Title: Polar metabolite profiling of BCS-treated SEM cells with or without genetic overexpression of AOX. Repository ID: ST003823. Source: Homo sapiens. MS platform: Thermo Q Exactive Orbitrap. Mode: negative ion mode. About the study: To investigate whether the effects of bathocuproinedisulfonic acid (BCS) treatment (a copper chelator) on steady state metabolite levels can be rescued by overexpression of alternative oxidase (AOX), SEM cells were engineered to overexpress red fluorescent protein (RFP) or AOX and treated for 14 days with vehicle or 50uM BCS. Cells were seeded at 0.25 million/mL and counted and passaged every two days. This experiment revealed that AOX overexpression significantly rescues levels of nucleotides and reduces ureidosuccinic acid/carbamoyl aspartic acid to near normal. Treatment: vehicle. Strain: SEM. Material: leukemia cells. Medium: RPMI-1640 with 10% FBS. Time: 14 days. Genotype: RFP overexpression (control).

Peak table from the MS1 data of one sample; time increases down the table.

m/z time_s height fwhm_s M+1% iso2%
257.981 7 6.9e4 6 - -
166.054 15 4.7e5 4 - -
166.054 36 5.2e5 23 - -
116.928 50 3.3e5 76 - -
195.906 54 8.3e4 64 - -
194.906 56 5.1e5 66 - -
272.883 57 1.7e5 51 - -
166.054 64 4.8e5 31 - -
166.054 80 5.0e5 39 - -
865.509 102 3.4e5 8 - -
819.522 102 2.6e5 8 - -
821.536 102 1.5e5 8 55 -
868.528 102 1.1e5 8 73 -
675.283 102 6.8e4 6 36 -
647.250 103 1.3e5 5 37 -
594.380 103 9.9e4 4 - -
645.233 103 5.8e4 5 - -
747.521 103 1.1e6 7 - -
775.556 103 4.8e5 7 - -
485.309 103 3.1e5 6 21 -
534.302 103 2.7e5 7 - -
867.523 103 2.2e5 8 - -
773.539 103 1.9e5 6 - -
465.305 103 1.8e5 6 45 -
866.513 103 1.7e5 8 - -
619.219 103 1.6e5 5 21 -
820.526 103 1.4e5 6 - -
126.905 103 7.4e4 5 - -
508.256 103 6.5e4 3 - -
673.267 103 6.0e4 5 - -
595.387 104 7.2e4 6 - -
484.305 105 1.1e6 6 - -
836.551 105 1.1e6 6 41 -
834.533 105 9.6e5 7 74 -
786.534 105 8.2e5 7 50 -
810.534 105 7.6e5 7 46 -
790.554 105 7.0e5 9 - -
760.519 105 6.9e5 9 - -
838.567 105 6.1e5 7 - -
812.549 105 5.7e5 6 49 -
